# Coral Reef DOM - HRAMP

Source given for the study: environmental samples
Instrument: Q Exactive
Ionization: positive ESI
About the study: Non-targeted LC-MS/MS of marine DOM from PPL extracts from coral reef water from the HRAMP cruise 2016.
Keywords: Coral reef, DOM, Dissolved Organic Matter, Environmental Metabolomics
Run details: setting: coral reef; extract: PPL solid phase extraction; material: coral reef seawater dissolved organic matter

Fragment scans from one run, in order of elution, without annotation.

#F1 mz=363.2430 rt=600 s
307.1800:100 363.2448:45 188.1070:31 160.1122:30 90.9767:5

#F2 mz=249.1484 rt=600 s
175.1118:100 249.1485:70 189.1274:40 217.1225:10 119.0855:7 133.1014:6 149.0964:6 147.1170:6 161.0963:5 171.1168:4 157.1013:4 105.0700:4 136.0882:4 161.1325:3 107.0857:3 109.0649:3

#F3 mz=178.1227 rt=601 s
178.1227:100 119.0493:43 91.0543:13

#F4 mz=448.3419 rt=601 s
112.1122:100 448.3426:89 430.3320:48 412.3218:12 107.0855:4 164.1432:3

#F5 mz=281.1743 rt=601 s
249.1486:100 175.1119:88 207.1382:28 95.0856:21 145.0860:20 189.1274:19 81.0702:14 109.1014:13 113.0598:13 97.1013:13 147.1170:12 83.0857:12 119.0857:10 133.1012:10 107.0855:9 161.1325:9 165.0911:9 105.0701:8 217.1225:7 123.1169:7 121.1014:7 245.2276:7

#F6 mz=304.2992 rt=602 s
304.2994:100 91.0543:40 212.2374:25

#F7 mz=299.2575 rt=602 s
81.0701:100 95.0856:97 97.1013:69 282.2789:66 83.0858:61 109.1012:52 245.2265:44 141.1274:41 123.1169:39 263.2371:36 155.1431:33 133.1013:32 111.1169:28 299.2574:25 107.0855:25 119.0857:23 85.1014:23 93.0701:22 281.2466:21 121.1014:21 161.1328:21 137.1327:20

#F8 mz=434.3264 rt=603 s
112.1122:100 434.3270:72 416.3165:27 398.3062:5 93.0700:3

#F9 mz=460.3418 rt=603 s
98.0966:100 460.3425:64 442.3322:33 210.1490:22 228.1601:16 391.1450:11 424.3226:10 119.0857:9 135.0805:4 373.1373:4 107.0855:3

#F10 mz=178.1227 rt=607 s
178.1227:100 119.0493:44 91.0543:13

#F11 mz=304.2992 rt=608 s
304.2993:100 91.0543:39 212.2373:22

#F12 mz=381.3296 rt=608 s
381.3300:100 145.0430:17 129.0480:15 249.1461:14 363.3188:9 365.2970:3 131.0271:3 347.2882:3 351.1469:3 113.0165:1 291.1566:1 107.0854:1 159.1171:1 93.0700:1 147.1174:1 81.0702:1 95.0855:1 307.1892:1 371.9185:1 133.1004:1 213.0500:1 179.0717:1

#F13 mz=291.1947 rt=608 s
249.1850:100 291.1946:68 89.0598:13 85.1014:10 151.0968:7 231.1381:7 273.1840:5 233.1538:4

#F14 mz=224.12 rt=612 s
154.0418:100 224.1201:39 113.9637:28 141.9587:27 159.9692:24 200.9723:13 155.9749:13 177.9560:10 131.9743:9 165.0546:6 156.9825:6 93.0699:5 97.9684:3

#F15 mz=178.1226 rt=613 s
178.1226:100 119.0492:40 91.0543:12

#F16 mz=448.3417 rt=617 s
112.1121:100 448.3430:91 430.3327:47 412.3216:12 107.0855:5 164.1439:5

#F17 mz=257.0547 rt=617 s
200.9925:100 257.0550:62 199.9892:50 176.1389:5 120.0763:5

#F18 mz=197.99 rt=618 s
197.9913:100 119.0730:58 115.9641:20 139.0866:11 118.0652:3 129.9876:2 111.0916:2 120.8785:2 189.8884:2 140.0007:2 133.9755:2 151.0211:2 151.9411:2

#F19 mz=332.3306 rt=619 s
332.3310:100 91.0543:39 240.2686:24 119.0855:4

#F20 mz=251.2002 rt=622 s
201.1637:100 161.1326:56 145.1012:43 159.1169:35 173.1324:14 219.1743:13 105.0699:11 119.0855:10 107.0856:9 251.2009:8 95.0857:8 93.0700:8 121.1012:8 149.1327:8 109.1012:7 233.1904:7 133.1014:6 131.0856:5 81.0700:5 210.0853:5 135.1168:4 91.0542:3

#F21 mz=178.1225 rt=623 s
178.1225:100 119.0492:44 91.0542:13

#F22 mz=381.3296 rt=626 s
381.3297:100 145.0428:17 129.0479:13 363.3191:6 365.2988:4 347.2870:3 131.0272:3 113.0165:1 147.0220:1 345.2722:1

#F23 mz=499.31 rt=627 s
101.0710:100 90.9767:32 226.9518:29 158.9642:27 299.1613:4

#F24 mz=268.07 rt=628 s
197.9912:100 90.9766:76 268.0691:40 158.9639:24 98.9842:3 119.0731:3

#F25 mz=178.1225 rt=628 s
178.1226:100 119.0492:43 91.0543:12

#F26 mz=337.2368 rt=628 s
305.2105:100 163.1118:23 121.0646:19 93.0699:13 95.0857:13 195.1378:11 109.1011:11 337.2328:9 135.0801:8 81.0700:8 269.1900:7 119.0855:7 107.0853:7 287.2000:6 171.1167:6 249.1478:6 97.0649:6 167.1430:6 221.1538:5 95.0491:5 111.0805:5

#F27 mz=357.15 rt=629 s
357.1472:100 339.2289:12 339.3440:3 95.0858:2 239.8092:1

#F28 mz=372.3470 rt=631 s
97.1013:100 83.0856:91 95.0855:73 81.0701:65 319.2996:58 111.1170:56 109.1013:45 283.2635:41 355.3214:35 354.3373:34 123.1165:30 88.0759:30 121.1011:27 372.3453:26 301.2881:21 133.1010:21 336.3260:21 175.1482:20 149.1322:19 193.1584:19 147.1167:17 85.1013:17

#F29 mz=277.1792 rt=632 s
277.1794:100 203.1432:77 161.0962:40 221.1173:33 217.1590:16 179.1067:7 245.1534:7 147.0806:6 135.0805:5 97.0651:4 119.0860:4 143.0855:4 105.0701:4 199.1482:3 235.1697:3 133.1007:3 185.1325:3 157.1015:3 161.1321:3 109.0646:2 175.1118:2 107.0854:2

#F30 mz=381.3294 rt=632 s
381.3297:100 145.0427:17 129.0478:13 363.3189:6 365.2977:4 347.2872:2 131.0273:2 113.0166:1 147.0220:1

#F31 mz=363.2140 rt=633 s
363.2139:100 90.9767:96 158.9642:56 331.1870:13 226.9517:13 188.1432:5 159.1168:5 149.0228:5 160.1245:4 119.0856:3

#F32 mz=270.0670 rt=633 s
214.0051:100 270.0671:36 85.1012:11 184.8888:8 123.1171:6

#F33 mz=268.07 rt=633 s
90.9767:100 158.9644:31 212.0072:21 98.9842:8

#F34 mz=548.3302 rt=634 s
349.1743:100 321.1780:45 249.1205:40 371.1616:21 421.2296:18 439.1482:13 91.9271:11 267.1332:10 472.0310:10 90.9765:9 76.0309:7

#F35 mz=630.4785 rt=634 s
89.0598:100 133.0861:63 177.1124:21 85.1014:16 358.1499:9 117.0911:8 87.0442:7 155.1793:4 131.0705:4 613.4510:4 447.3465:3 287.2581:3

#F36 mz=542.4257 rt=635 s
89.0598:100 133.0860:58 85.1013:20 177.1120:18 525.4005:10 371.2281:9 243.2316:6 87.0443:4 117.0909:4 447.3484:3 99.1170:3

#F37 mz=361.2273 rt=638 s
188.1070:100 361.2293:65 160.1122:60 346.2002:8 331.1804:3

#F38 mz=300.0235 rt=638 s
173.1201:100 300.0239:62 158.0966:58 131.0730:3

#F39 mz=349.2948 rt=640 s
89.0598:100 133.0859:40 195.1228:27 85.1014:15 107.0702:9 177.1123:7 151.0963:3

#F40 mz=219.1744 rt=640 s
219.1732:100 82.9451:45 203.1434:13 90.9767:12 160.0864:2 89.0594:2 121.1009:1 177.1135:1

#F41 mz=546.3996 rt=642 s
89.0598:100 133.0860:77 291.2316:44 121.0648:33 247.2059:30 85.1014:29 165.0911:26 529.3712:25 403.2320:22 177.1126:21 87.0442:15 335.2577:11 209.1180:9 546.3967:7 147.0804:6 528.4769:5 80.9481:4 216.9231:4 191.1078:4 149.0963:4

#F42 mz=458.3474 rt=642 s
315.1800:100 89.0598:81 121.0648:71 133.0860:64 165.0912:49 441.3215:24 85.1014:22 291.2317:19 247.2053:18 209.1173:17 147.0804:10 177.1127:8 93.0699:6 227.1282:5 271.1538:5 447.3453:4

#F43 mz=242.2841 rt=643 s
242.2843:100 206.0733:22 85.1013:13 171.1043:2 192.0577:1 191.0496:1 166.0422:1 172.1122:1 207.0810:1 184.8894:1

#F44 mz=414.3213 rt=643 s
271.1538:100 121.0648:57 89.0598:47 165.0911:40 133.0861:21 85.1014:19 209.1177:11 346.2416:10 397.2945:9 93.0700:8 291.2318:5 177.1123:5 147.0804:5 373.1606:5 183.1018:4 247.2055:4 227.1274:3

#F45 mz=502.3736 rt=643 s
89.0597:100 133.0859:62 121.0649:54 359.2058:49 165.0909:44 291.2307:34 485.3475:31 177.1124:24 247.2072:23 85.1014:21 209.1174:16 147.0807:13 87.0442:5 93.0700:5 149.0966:4 335.2570:4 162.9980:4 135.0802:3

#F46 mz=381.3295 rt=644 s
381.3297:100 145.0428:18 129.0478:15 363.3190:6 365.2986:4 347.2889:3 131.0270:3 113.0164:2 343.2214:1 147.0223:1

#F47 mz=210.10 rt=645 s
168.0768:100 150.0663:27 154.0417:19 151.0487:6 151.0694:4 192.1011:4

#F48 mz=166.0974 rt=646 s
124.0869:100 166.0975:46 125.0710:10 125.0821:6 149.0714:4 84.0445:4

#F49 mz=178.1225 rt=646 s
178.1224:100 119.0491:45 91.0542:12 88.0217:2

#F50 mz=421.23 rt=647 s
421.2329:100 80.9480:31 146.9818:29 90.9767:27 321.1437:25 216.9230:23 158.9639:16 226.9518:15 221.0548:9 203.0442:5 81.0700:2 101.0325:1 155.1235:1

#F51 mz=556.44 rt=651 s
89.0598:100 133.0859:58 177.1122:20 85.1013:15 87.0441:10 539.4156:10 371.2277:7 257.2471:7 117.0911:6 97.1013:4 447.3487:3 221.1393:3 301.2732:3

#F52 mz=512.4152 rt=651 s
89.0598:100 133.0859:61 177.1119:18 327.2009:16 85.1013:15 495.3886:13 117.0909:5 257.2472:4 87.0441:4 447.3471:3

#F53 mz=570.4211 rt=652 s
89.0598:100 133.0860:61 85.1013:26 177.1122:23 371.2280:15 570.4177:12 205.1069:8 117.0912:7 553.4375:5 447.3483:5 87.0442:5 99.1167:4 243.2318:4 221.1383:4 525.3974:4 97.1011:4 283.1749:3

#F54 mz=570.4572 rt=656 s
89.0598:100 133.0859:71 177.1122:26 85.1013:22 371.2279:17 553.4312:11 87.0440:6 117.0910:5 447.3472:4 283.1751:4 221.1390:4 271.2625:4 99.1168:4 183.2105:3 327.2012:3 315.2890:3

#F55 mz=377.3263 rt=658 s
89.0598:100 195.1227:59 133.0860:56 85.1014:29 156.1386:15 177.1120:12 151.0964:8 107.0702:4

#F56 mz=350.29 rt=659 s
151.0966:100 89.0598:79 85.1013:22 133.0859:18 333.2996:10 107.0703:5 179.0914:5

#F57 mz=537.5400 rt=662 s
282.2788:100 281.2948:29 299.3051:20 537.5351:7

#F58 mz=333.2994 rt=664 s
89.0598:100 151.0965:49 85.1013:19 133.0859:17 107.0702:6

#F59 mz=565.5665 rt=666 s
310.3096:100 282.2787:95 309.3259:32 281.2946:29 299.3054:23 327.3368:22 565.5670:17 89.0598:12 133.0860:5

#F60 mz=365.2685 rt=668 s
333.2422:100 177.1276:14 135.0804:14 149.0960:13 137.0962:8 95.0855:8 163.1118:6 93.0699:6 107.0855:5 81.0702:5 119.0856:5 121.1014:4 109.1014:4 109.0647:4 301.2147:4 165.0916:3

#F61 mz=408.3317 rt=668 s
89.0598:100 195.1226:65 133.0859:44 363.3107:44 85.1013:20 177.1123:11 151.0968:6 107.0701:6 223.1174:4 257.2477:4

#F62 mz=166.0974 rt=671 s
124.0870:100 166.0975:47 149.0710:16 125.0710:10 84.0446:7 121.0762:3

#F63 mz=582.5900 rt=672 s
282.2787:100 281.2947:36 537.5353:26 299.3051:26
